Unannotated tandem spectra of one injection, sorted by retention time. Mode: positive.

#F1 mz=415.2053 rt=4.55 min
very strong (over 50%): m/z 119.059
medium (4 to 15%): m/z 107.057; 120.062; 135.056
weak (up to 4%): m/z 91.024

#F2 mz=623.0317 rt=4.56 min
very strong (over 50%): m/z 540.004; 623.031
strong (15 to 50%): m/z 393.964; 455.982; 475.989; 477.985; 558.015
medium (4 to 15%): m/z 269.924; 287.936; 289.932; 290.915; 329.949; 331.945; 351.951; 353.947; 373.957; 413.971; 415.966; 457.978; 541.006
weak (up to 4%): m/z 291.926; 311.937; 349.954; 395.957

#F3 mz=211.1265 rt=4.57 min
very strong (over 50%): m/z 70.032; 98.030; 138.104; 154.051; 211.128
strong (15 to 50%): m/z 86.066; 114.064; 153.044; 183.129
medium (4 to 15%): m/z 72.049; 92.990; 96.053; 99.034; 110.032; 111.998; 126.050; 127.062; 130.977; 138.033; 139.107; 148.989; 155.057; 155.132; 166.101; 194.099

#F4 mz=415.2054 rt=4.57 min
very strong (over 50%): m/z 119.059
medium (4 to 15%): m/z 107.057; 120.062; 135.056
weak (up to 4%): m/z 91.023; 117.044; 133.040

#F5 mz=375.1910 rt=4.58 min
very strong (over 50%): m/z 343.163; 358.187; 375.191
strong (15 to 50%): m/z 211.061; 344.166; 359.190
medium (4 to 15%): m/z 154.993; 179.032; 195.065; 302.122; 319.126; 345.163; 360.188
weak (up to 4%): m/z 212.065; 287.098

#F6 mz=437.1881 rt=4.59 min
very strong (over 50%): m/z 437.187
strong (15 to 50%): m/z 397.173
medium (4 to 15%): m/z 398.180; 415.184
weak (up to 4%): m/z 110.042; 129.076; 226.138; 303.110; 375.191; 399.177; 416.187; 435.267

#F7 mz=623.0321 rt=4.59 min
very strong (over 50%): m/z 540.004; 623.031
strong (15 to 50%): m/z 393.963; 455.983; 475.990; 477.985; 558.015
medium (4 to 15%): m/z 269.923; 289.931; 290.916; 331.943; 351.951; 353.946; 395.958; 413.970; 415.966; 457.977; 541.007
weak (up to 4%): m/z 329.948; 333.940; 373.956; 559.018

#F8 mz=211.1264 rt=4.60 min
very strong (over 50%): m/z 70.032; 98.031; 138.103; 154.051; 211.126
strong (15 to 50%): m/z 86.066; 114.064; 155.131; 183.129
medium (4 to 15%): m/z 72.048; 98.946; 99.035; 111.999; 127.062; 130.976; 148.989; 153.044; 155.059; 165.116; 166.103; 167.002; 167.036; 167.132; 194.101; 197.110; 209.108

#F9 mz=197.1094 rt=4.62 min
very strong (over 50%): m/z 70.031; 98.031; 154.051
strong (15 to 50%): m/z 72.047; 95.020; 121.003; 124.086; 153.044; 169.111; 197.111
medium (4 to 15%): m/z 92.991; 100.047; 111.999; 126.052; 127.062; 132.931; 135.074; 137.047; 141.116; 167.050
weak (up to 4%): m/z 125.044; 130.979

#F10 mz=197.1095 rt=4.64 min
very strong (over 50%): m/z 70.032; 154.051
strong (15 to 50%): m/z 98.031; 124.086; 169.111; 197.110
medium (4 to 15%): m/z 72.050; 98.947; 100.048; 110.031; 121.001; 126.055; 141.115; 142.116; 150.947; 152.081; 153.043; 155.057; 180.084; 195.097

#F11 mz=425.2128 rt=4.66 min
very strong (over 50%): m/z 266.114
strong (15 to 50%): m/z 130.976; 148.989; 167.003; 185.051; 213.047; 267.117
medium (4 to 15%): m/z 98.947; 167.040; 186.054; 195.036; 248.104; 280.131; 393.962
weak (up to 4%): m/z 121.002; 331.946; 333.065; 351.952; 413.970

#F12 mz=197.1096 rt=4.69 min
very strong (over 50%): m/z 98.031; 154.051
strong (15 to 50%): m/z 70.032; 72.047; 124.086; 153.043; 169.112; 197.110
medium (4 to 15%): m/z 98.946; 100.047; 112.001; 125.090; 126.054; 137.050; 141.114; 155.053
weak (up to 4%): m/z 154.086

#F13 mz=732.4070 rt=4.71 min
very strong (over 50%): m/z 644.010
strong (15 to 50%): m/z 70.033; 102.026; 115.011; 115.058; 130.976; 136.051; 148.986; 155.056; 167.002; 226.101; 227.105; 254.233; 263.130; 377.010; 384.265; 389.178; 622.031; 645.011; 723.392; 723.898
medium (4 to 15%): m/z 150.984; 227.087; 231.079; 302.125; 356.268; 437.191; 582.338

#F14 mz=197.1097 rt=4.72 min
very strong (over 50%): m/z 70.031; 154.050
strong (15 to 50%): m/z 91.024; 98.031; 105.005; 119.023; 124.086; 153.045; 169.112; 197.108
medium (4 to 15%): m/z 72.047; 95.017; 100.047; 106.008; 126.055; 137.047; 141.115; 155.053
weak (up to 4%): m/z 77.005; 99.035; 110.031; 120.026; 125.045; 195.092

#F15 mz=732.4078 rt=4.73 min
very strong (over 50%): m/z 644.011
strong (15 to 50%): m/z 130.975; 136.051; 148.987; 150.984; 226.103; 377.005; 622.028; 645.015
medium (4 to 15%): m/z 86.065; 101.042; 115.009; 120.055; 137.058; 141.081; 155.058; 167.002; 169.000; 169.110; 198.110; 219.094; 263.124; 386.017; 438.195; 460.214; 602.025; 623.034; 679.377

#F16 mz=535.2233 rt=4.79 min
very strong (over 50%): m/z 461.184
strong (15 to 50%): m/z 405.154; 423.167; 443.171; 462.188; 479.194; 533.378
medium (4 to 15%): m/z 70.032; 84.050; 110.045; 129.076; 136.052; 148.991; 169.112; 171.052; 217.114; 226.139; 240.122; 263.124; 369.131; 387.152; 406.158; 444.181; 463.184; 480.197; 532.363; 533.325
weak (up to 4%): m/z 86.065

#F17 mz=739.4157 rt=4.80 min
very strong (over 50%): m/z 644.011
strong (15 to 50%): m/z 70.031; 102.026; 115.060; 136.052; 226.104; 398.285; 645.012; 737.498; 739.409
medium (4 to 15%): m/z 86.064; 101.043; 115.008; 120.053; 129.077; 137.054; 150.985; 168.999; 171.054; 227.106; 249.145; 263.126; 370.289; 380.268; 399.288; 541.274; 541.766; 622.033

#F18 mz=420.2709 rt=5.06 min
very strong (over 50%): m/z 130.976; 148.989; 179.016
strong (15 to 50%): m/z 112.965; 119.985; 167.001; 211.128; 312.240
medium (4 to 15%): m/z 82.950; 98.945; 99.966; 110.044; 118.975; 125.968; 196.044; 261.206; 266.232; 289.933; 328.985; 344.215; 360.241; 373.954; 393.965; 413.970; 415.964

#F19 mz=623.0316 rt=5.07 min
very strong (over 50%): m/z 540.004; 623.032
strong (15 to 50%): m/z 393.963; 413.970; 455.983; 475.989; 477.985; 558.016
medium (4 to 15%): m/z 269.924; 289.931; 291.927; 329.947; 331.944; 333.939; 351.952; 353.947; 373.957; 395.960; 415.966; 457.979; 541.006
weak (up to 4%): m/z 125.966; 287.936; 290.915; 311.937; 352.937

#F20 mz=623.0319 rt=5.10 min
very strong (over 50%): m/z 540.004; 623.032
strong (15 to 50%): m/z 393.963; 413.970; 455.983; 475.990; 477.986; 558.016
medium (4 to 15%): m/z 269.925; 287.936; 289.930; 290.915; 329.948; 331.944; 333.938; 351.951; 353.946; 373.956; 395.959; 415.967; 457.979; 541.006
weak (up to 4%): m/z 274.920; 291.926; 292.914; 311.936

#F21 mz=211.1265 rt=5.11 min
very strong (over 50%): m/z 98.031; 138.104; 154.051; 211.127
strong (15 to 50%): m/z 70.032; 86.066; 114.064; 153.042; 155.133; 183.128
medium (4 to 15%): m/z 109.049; 130.976; 150.046; 166.110; 185.050; 194.095; 209.112

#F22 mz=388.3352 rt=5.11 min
very strong (over 50%): m/z 269.233
strong (15 to 50%): m/z 255.217; 270.238
medium (4 to 15%): m/z 256.219; 309.152; 388.339

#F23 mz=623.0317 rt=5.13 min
very strong (over 50%): m/z 540.004; 623.032
strong (15 to 50%): m/z 393.964; 455.982; 475.989; 477.985; 558.015
medium (4 to 15%): m/z 125.966; 269.923; 287.936; 289.931; 290.915; 331.944; 351.951; 373.957; 395.960; 413.971; 415.966; 457.979; 541.007
weak (up to 4%): m/z 245.922; 291.926; 311.938; 329.948; 333.939; 353.948

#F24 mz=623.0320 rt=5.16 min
very strong (over 50%): m/z 540.004; 623.032
strong (15 to 50%): m/z 393.964; 455.982; 475.990; 477.985; 558.015
medium (4 to 15%): m/z 125.966; 269.924; 287.936; 289.931; 290.916; 291.927; 331.944; 333.940; 351.952; 353.946; 373.956; 395.958; 413.971; 415.967; 457.979; 541.005
weak (up to 4%): m/z 311.938; 478.981

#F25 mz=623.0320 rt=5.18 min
very strong (over 50%): m/z 540.004; 623.031
strong (15 to 50%): m/z 393.964; 455.983; 475.989; 477.985; 558.015
medium (4 to 15%): m/z 125.965; 269.924; 287.935; 289.931; 290.916; 291.928; 331.945; 351.951; 353.946; 395.959; 413.971; 415.968; 457.979; 541.006
weak (up to 4%): m/z 245.922; 329.949; 333.940; 349.955; 373.955; 478.987

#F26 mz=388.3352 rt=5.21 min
very strong (over 50%): m/z 132.077; 283.250
strong (15 to 50%): m/z 284.254
medium (4 to 15%): m/z 114.064; 133.080; 150.088; 388.334
weak (up to 4%): m/z 88.045

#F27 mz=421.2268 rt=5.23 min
very strong (over 50%): m/z 130.976; 148.988
strong (15 to 50%): m/z 98.946; 112.964; 167.001; 211.128; 321.132; 413.974; 419.180; 421.221
medium (4 to 15%): m/z 100.962; 149.991; 185.016; 331.941; 415.966; 419.264

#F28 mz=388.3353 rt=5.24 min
very strong (over 50%): m/z 132.077; 283.250
strong (15 to 50%): m/z 388.336
medium (4 to 15%): m/z 70.031; 86.066; 88.045; 114.064; 130.977; 148.990; 150.090; 167.001; 284.256

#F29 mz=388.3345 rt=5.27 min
very strong (over 50%): m/z 132.077; 283.249
strong (15 to 50%): m/z 284.254
medium (4 to 15%): m/z 70.031; 88.045; 109.073; 114.065; 133.082; 150.088; 207.015; 225.027; 299.049; 388.335
weak (up to 4%): m/z 84.048; 130.977; 285.262; 345.128

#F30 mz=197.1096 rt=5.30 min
very strong (over 50%): m/z 154.050
strong (15 to 50%): m/z 70.031; 72.049; 98.031; 100.046; 124.086; 141.113; 153.043; 169.112; 197.111
medium (4 to 15%): m/z 71.037; 112.001; 125.045; 135.068; 195.095

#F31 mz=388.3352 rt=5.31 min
very strong (over 50%): m/z 225.027
strong (15 to 50%): m/z 132.076; 207.013; 223.047; 283.252
medium (4 to 15%): m/z 135.034; 148.988; 149.021; 150.087; 167.034; 226.030; 227.003; 227.026; 281.042; 299.050; 300.049; 370.075

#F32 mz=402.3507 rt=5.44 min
very strong (over 50%): m/z 283.251
strong (15 to 50%): m/z 284.253
medium (4 to 15%): m/z 110.046; 132.075; 184.967; 297.266; 298.267; 402.347
weak (up to 4%): m/z 211.126

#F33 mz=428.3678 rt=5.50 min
very strong (over 50%): m/z 309.268
strong (15 to 50%): m/z 310.270
medium (4 to 15%): m/z 311.279; 428.368
weak (up to 4%): m/z 109.075; 130.975; 324.315

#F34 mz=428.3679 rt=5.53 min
very strong (over 50%): m/z 309.267
strong (15 to 50%): m/z 310.271
medium (4 to 15%): m/z 283.265; 311.283; 428.370

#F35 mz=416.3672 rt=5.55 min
very strong (over 50%): m/z 283.252; 297.267
strong (15 to 50%): m/z 284.253; 298.270
medium (4 to 15%): m/z 416.365
weak (up to 4%): m/z 299.277

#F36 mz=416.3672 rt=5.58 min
very strong (over 50%): m/z 283.251; 297.267
strong (15 to 50%): m/z 298.272
medium (4 to 15%): m/z 284.253

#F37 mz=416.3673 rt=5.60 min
very strong (over 50%): m/z 283.251; 297.268
strong (15 to 50%): m/z 284.255; 298.271
medium (4 to 15%): m/z 285.259; 416.363

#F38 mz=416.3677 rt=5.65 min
very strong (over 50%): m/z 132.077; 311.283
strong (15 to 50%): m/z 312.287; 416.368
medium (4 to 15%): m/z 114.065; 133.080; 150.089; 283.251; 284.251; 297.264
weak (up to 4%): m/z 70.033; 313.291

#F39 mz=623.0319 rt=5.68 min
very strong (over 50%): m/z 540.003; 623.032
strong (15 to 50%): m/z 393.963; 455.983; 475.990; 477.985; 558.016
medium (4 to 15%): m/z 287.936; 289.932; 290.916; 329.949; 331.944; 351.952; 373.955; 413.971; 415.966; 457.979; 541.006
weak (up to 4%): m/z 269.924; 291.927; 333.940; 353.949; 478.984

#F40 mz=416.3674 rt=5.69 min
very strong (over 50%): m/z 132.077; 311.283
strong (15 to 50%): m/z 312.287; 416.368
medium (4 to 15%): m/z 88.045; 114.064; 133.079; 150.089; 251.033; 283.251; 297.268; 313.287
weak (up to 4%): m/z 70.032

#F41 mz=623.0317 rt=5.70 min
very strong (over 50%): m/z 540.004; 623.031
strong (15 to 50%): m/z 393.963; 455.982; 475.990; 477.985; 558.015
medium (4 to 15%): m/z 289.931; 290.916; 331.944; 351.951; 353.946; 373.956; 413.971; 415.966; 457.979; 541.008
weak (up to 4%): m/z 287.935

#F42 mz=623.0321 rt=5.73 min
very strong (over 50%): m/z 540.004; 623.032
strong (15 to 50%): m/z 393.964; 455.983; 475.990; 477.985; 558.014
medium (4 to 15%): m/z 269.923; 289.932; 291.927; 331.944; 333.940; 351.952; 413.971; 415.966; 457.979; 541.006
weak (up to 4%): m/z 125.966; 290.916

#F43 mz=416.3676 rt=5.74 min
very strong (over 50%): m/z 132.077; 311.283
strong (15 to 50%): m/z 312.287; 416.367
medium (4 to 15%): m/z 114.065; 133.081; 150.090; 251.034
weak (up to 4%): m/z 88.045

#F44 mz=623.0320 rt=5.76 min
very strong (over 50%): m/z 540.004; 623.032
strong (15 to 50%): m/z 393.963; 455.982; 475.989; 477.985; 558.015
medium (4 to 15%): m/z 289.931; 290.914; 331.943; 351.951; 353.947; 413.971; 415.966; 457.979; 478.981; 541.006
weak (up to 4%): m/z 287.937; 291.925; 395.962

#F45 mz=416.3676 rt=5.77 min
very strong (over 50%): m/z 132.077; 311.283
strong (15 to 50%): m/z 312.286
medium (4 to 15%): m/z 70.030; 114.066; 133.080; 150.090; 416.368
weak (up to 4%): m/z 95.056; 211.126

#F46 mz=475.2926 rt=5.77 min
very strong (over 50%): m/z 251.033; 307.099; 363.162
strong (15 to 50%): m/z 308.102; 364.164
medium (4 to 15%): m/z 252.036; 365.167; 419.229
weak (up to 4%): m/z 233.014

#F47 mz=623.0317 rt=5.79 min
very strong (over 50%): m/z 540.004; 623.032
strong (15 to 50%): m/z 393.964; 413.970; 455.982; 475.990; 477.985; 558.015
medium (4 to 15%): m/z 125.965; 269.923; 289.931; 311.936; 331.943; 333.940; 351.951; 353.948; 373.957; 395.962; 415.966; 457.980; 541.007

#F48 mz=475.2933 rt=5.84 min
very strong (over 50%): m/z 251.032; 307.099; 363.163
strong (15 to 50%): m/z 252.036; 308.101; 364.167
medium (4 to 15%): m/z 419.228
weak (up to 4%): m/z 147.093

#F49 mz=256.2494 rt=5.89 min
very strong (over 50%): m/z 256.249
medium (4 to 15%): m/z 88.046; 102.063; 130.975; 158.133; 172.153

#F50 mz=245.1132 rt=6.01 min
very strong (over 50%): m/z 124.061
strong (15 to 50%): m/z 120.054; 148.063; 154.051
medium (4 to 15%): m/z 98.033; 107.032; 118.041; 153.043; 165.090; 172.090

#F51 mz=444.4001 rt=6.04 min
very strong (over 50%): m/z 311.283
strong (15 to 50%): m/z 312.287
medium (4 to 15%): m/z 171.117; 325.300; 444.397
weak (up to 4%): m/z 313.292

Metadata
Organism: Staphylococcus sp.
Instrument: impact HD
Material: culture extract of skin isolate
Medium: TSB
Extract: SPE HLB, 100% MeOH elution
Setting: human skin isolate
Project: Human Skin Microbiome Isolates
